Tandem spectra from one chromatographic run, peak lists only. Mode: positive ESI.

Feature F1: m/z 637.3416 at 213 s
large (over 50%): [637.337]
small (up to 15%): [133.086,353.187,525.207,577.263,581.230,581.247,581.274,601.406,628.964]

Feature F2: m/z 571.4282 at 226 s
large (over 50%): [571.436]
small (up to 15%): [89.060,133.085,177.114,371.227,372.233,433.343,451.344,508.485,562.926]

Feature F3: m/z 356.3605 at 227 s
large (over 50%): [59.063]
medium (15 to 50%): [253.143,356.360]
small (up to 15%): [161.097,177.102,195.035,249.176,298.313,338.277,339.310]

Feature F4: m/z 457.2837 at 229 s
large (over 50%): [323.224,401.223,457.283]
medium (15 to 50%): [337.245,341.236,345.165,396.988,397.263]
small (up to 15%): [314.987,355.250]

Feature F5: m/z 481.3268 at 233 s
large (over 50%): [327.289]
medium (15 to 50%): [481.324]
small (up to 15%): [169.026,195.037,223.066,356.084,421.275,428.357,446.372,463.312]

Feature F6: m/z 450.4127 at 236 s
large (over 50%): [59.062,347.312]
medium (15 to 50%): [151.097,415.355,433.389]
small (up to 15%): [341.055,432.389,433.151,433.212,433.366]

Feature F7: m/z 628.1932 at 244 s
large (over 50%): [355.070,371.099]
medium (15 to 50%): [223.062,267.001,281.052,341.022,445.118,628.192]
small (up to 15%): [297.079,429.088]

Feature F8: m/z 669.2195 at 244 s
large (over 50%): [669.219]
medium (15 to 50%): [59.063]
small (up to 15%): [219.168,219.185,441.978,487.276,502.849,546.825]

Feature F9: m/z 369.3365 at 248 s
large (over 50%): [324.326]
medium (15 to 50%): [59.063,85.066]
small (up to 15%): [195.032,215.024,327.074,339.327]

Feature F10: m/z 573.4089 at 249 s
large (over 50%): [573.413]
small (up to 15%): [59.063,69.071,195.041,413.305,464.412,531.246]

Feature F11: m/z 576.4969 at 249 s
large (over 50%): [559.467,576.489]
medium (15 to 50%): [279.232]
small (up to 15%): [95.085,417.368,429.372,447.345,523.448,523.465,541.463]

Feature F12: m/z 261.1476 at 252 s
large (over 50%): [98.976]
medium (15 to 50%): [99.980,158.995,160.005,160.037]
small (up to 15%): [140.007,141.007,177.007,178.006,201.044]

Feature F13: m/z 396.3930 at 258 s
large (over 50%): [149.023,379.212]
medium (15 to 50%): [59.063,396.396]
small (up to 15%): [57.074,101.060,113.135,249.082,261.150,379.314]

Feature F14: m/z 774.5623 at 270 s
large (over 50%): [756.551,774.557]
medium (15 to 50%): [184.073]

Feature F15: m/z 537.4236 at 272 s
large (over 50%): [537.424]
medium (15 to 50%): [59.063]
small (up to 15%): [195.036,238.999,282.042,416.036,457.341,477.165,502.428,520.139]

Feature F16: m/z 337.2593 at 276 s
large (over 50%): [279.087]
medium (15 to 50%): [59.063]
small (up to 15%): [201.046]

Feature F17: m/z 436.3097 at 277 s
large (over 50%): [376.287,436.307]
small (up to 15%): [98.974,149.021,153.053,374.274,394.298]

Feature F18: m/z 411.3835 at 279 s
large (over 50%): [217.018]
medium (15 to 50%): [109.102,338.343,411.385]
small (up to 15%): [67.057,74.061,127.111,267.267,393.370]

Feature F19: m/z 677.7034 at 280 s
large (over 50%): [339.345,340.348]
medium (15 to 50%): [338.341]
small (up to 15%): [303.305,304.307,321.314,322.318,323.321]

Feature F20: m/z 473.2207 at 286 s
large (over 50%): [417.158]
medium (15 to 50%): [473.218]
small (up to 15%): [147.021,147.117,165.031,229.003,305.034,361.096,361.194]

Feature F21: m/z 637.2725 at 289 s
large (over 50%): [621.308]
medium (15 to 50%): [509.182,565.248]
small (up to 15%): [223.052,279.116,453.118,565.226,581.232,581.257]

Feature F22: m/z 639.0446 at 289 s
large (over 50%): [622.309]
medium (15 to 50%): [509.184,510.187,566.249,621.307]
small (up to 15%): [279.114,335.176,453.122,454.126,565.245]

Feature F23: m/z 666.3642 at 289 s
large (over 50%): [621.309,666.362]
small (up to 15%): [433.144,509.181,565.247]

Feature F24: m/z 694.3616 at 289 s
large (over 50%): [621.307]
medium (15 to 50%): [509.182]
small (up to 15%): [335.184,453.123,565.248,579.527,694.357]

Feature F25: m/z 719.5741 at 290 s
large (over 50%): [719.565]
medium (15 to 50%): [184.073]
small (up to 15%): [125.002,367.096,659.248,661.528,677.270,701.550,716.927]

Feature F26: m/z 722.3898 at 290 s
large (over 50%): [621.311]
medium (15 to 50%): [100.112,565.256,623.318]
small (up to 15%): [101.116,102.092,433.153,509.179,622.308,663.441]

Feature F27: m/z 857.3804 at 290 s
large (over 50%): [237.083]
medium (15 to 50%): [195.036,857.379]

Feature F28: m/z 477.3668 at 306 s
large (over 50%): [59.063,477.370]
small (up to 15%): [195.035,279.122,335.173,361.095,417.159,445.361,460.283]

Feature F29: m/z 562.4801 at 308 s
large (over 50%): [100.113,562.480]
small (up to 15%): [195.040,444.371,484.303,502.320,502.343,544.352,545.326,545.365]

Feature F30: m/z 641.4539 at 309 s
large (over 50%): [327.231,624.320,641.461]
medium (15 to 50%): [195.038,371.050,512.185]
small (up to 15%): [389.064,447.402,511.190,568.252]

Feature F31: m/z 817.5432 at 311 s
large (over 50%): [688.390,817.551]
medium (15 to 50%): [219.175,632.331,713.489,744.447,759.565]
small (up to 15%): [526.294,576.267,800.510]

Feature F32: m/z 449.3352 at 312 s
large (over 50%): [59.062,449.339]
medium (15 to 50%): [197.036]
small (up to 15%): [195.038,196.039,253.088,254.091,254.999,431.007]

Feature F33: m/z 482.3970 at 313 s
large (over 50%): [283.174,482.402]
medium (15 to 50%): [465.386]
small (up to 15%): [133.087,177.112,195.038,195.120,219.138,291.294,447.380]

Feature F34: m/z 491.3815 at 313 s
large (over 50%): [59.063,491.387]
small (up to 15%): [195.035]

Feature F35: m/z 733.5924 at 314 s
large (over 50%): [675.542]
medium (15 to 50%): [184.073]
small (up to 15%): [733.594]

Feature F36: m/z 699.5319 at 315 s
large (over 50%): [699.532]
medium (15 to 50%): [640.458]
small (up to 15%): [184.073,514.456,515.459,516.464,639.415,639.461,697.280]

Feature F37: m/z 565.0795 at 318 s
large (over 50%): [371.053]
medium (15 to 50%): [195.036]
small (up to 15%): [310.998,329.008,353.048,565.083]

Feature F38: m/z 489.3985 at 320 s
large (over 50%): [59.062,237.083]
medium (15 to 50%): [195.037,328.247,431.361]
small (up to 15%): [116.968,195.030,295.142,304.260]

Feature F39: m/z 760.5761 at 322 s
large (over 50%): [702.560]
medium (15 to 50%): [184.074]
small (up to 15%): [185.076,701.560]

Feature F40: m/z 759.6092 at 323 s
large (over 50%): [701.557]
medium (15 to 50%): [184.074,759.606]

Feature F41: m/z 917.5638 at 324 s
large (over 50%): [723.536]
medium (15 to 50%): [664.466]
small (up to 15%): [540.473,917.568]

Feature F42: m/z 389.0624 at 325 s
large (over 50%): [195.036]
medium (15 to 50%): [116.968,371.057]
small (up to 15%): [134.979,389.067]

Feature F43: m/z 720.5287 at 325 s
large (over 50%): [720.531]
small (up to 15%): [100.116,184.074,280.258,461.788,500.482,518.492,621.343,680.433,691.000]

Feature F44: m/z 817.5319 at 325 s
large (over 50%): [219.174,564.343,817.543]
medium (15 to 50%): [688.396,782.509]
small (up to 15%): [346.176,632.329,720.526,744.450,759.574]

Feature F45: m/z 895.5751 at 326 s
large (over 50%): [701.555]
medium (15 to 50%): [184.073,895.584]

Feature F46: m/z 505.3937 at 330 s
large (over 50%): [59.064,505.397]
small (up to 15%): [167.071,445.365,463.381]

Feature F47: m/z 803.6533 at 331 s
large (over 50%): [803.660]
medium (15 to 50%): [184.073]
small (up to 15%): [185.074,429.371,620.463,743.480,744.454,785.628,786.481,786.508]

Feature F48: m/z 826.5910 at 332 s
large (over 50%): [643.467,767.460,808.585]
medium (15 to 50%): [184.072]
small (up to 15%): [621.482,626.515]

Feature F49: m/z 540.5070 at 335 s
large (over 50%): [540.513]
medium (15 to 50%): [59.063,177.112,327.194]
small (up to 15%): [89.059,195.032,523.424]

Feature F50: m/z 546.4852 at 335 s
large (over 50%): [100.113,546.486]
small (up to 15%): [83.085]

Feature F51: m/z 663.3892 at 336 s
large (over 50%): [217.018]
medium (15 to 50%): [469.366,663.390]
small (up to 15%): [469.319]

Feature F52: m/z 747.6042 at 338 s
large (over 50%): [689.557]
medium (15 to 50%): [184.073,747.599]

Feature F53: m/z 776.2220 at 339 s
large (over 50%): [776.226]
medium (15 to 50%): [184.074,281.054,355.068,371.103,429.086,445.121,593.449,717.441,741.197]

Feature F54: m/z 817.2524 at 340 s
large (over 50%): [817.253]
medium (15 to 50%): [759.562]
small (up to 15%): [59.063,179.105,184.072,219.178,758.546,799.531,800.541,805.544]

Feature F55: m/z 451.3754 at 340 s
large (over 50%): [409.328]
medium (15 to 50%): [59.063,151.074,165.093,191.107,261.188,265.177,321.246,390.968,391.323]

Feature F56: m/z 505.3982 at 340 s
large (over 50%): [59.063,505.400]
small (up to 15%): [195.038,311.149,311.248,428.358,447.368,447.389,488.399,503.795]

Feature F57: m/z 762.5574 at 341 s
large (over 50%): [762.558]
medium (15 to 50%): [184.073]
small (up to 15%): [337.275,621.484,621.529,704.517,704.582]

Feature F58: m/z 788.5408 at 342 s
large (over 50%): [730.535]
medium (15 to 50%): [184.073]

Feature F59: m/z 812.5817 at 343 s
large (over 50%): [754.536,812.586]
medium (15 to 50%): [184.073,627.532]
small (up to 15%): [219.175]

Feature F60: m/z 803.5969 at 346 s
large (over 50%): [219.175,220.178]
medium (15 to 50%): [221.180,786.529]
small (up to 15%): [184.073,730.467]

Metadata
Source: Homo sapiens
Method: positive mode QTOF
Clinical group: bipolar disorder (type I)
Material: fasted plasma
Title: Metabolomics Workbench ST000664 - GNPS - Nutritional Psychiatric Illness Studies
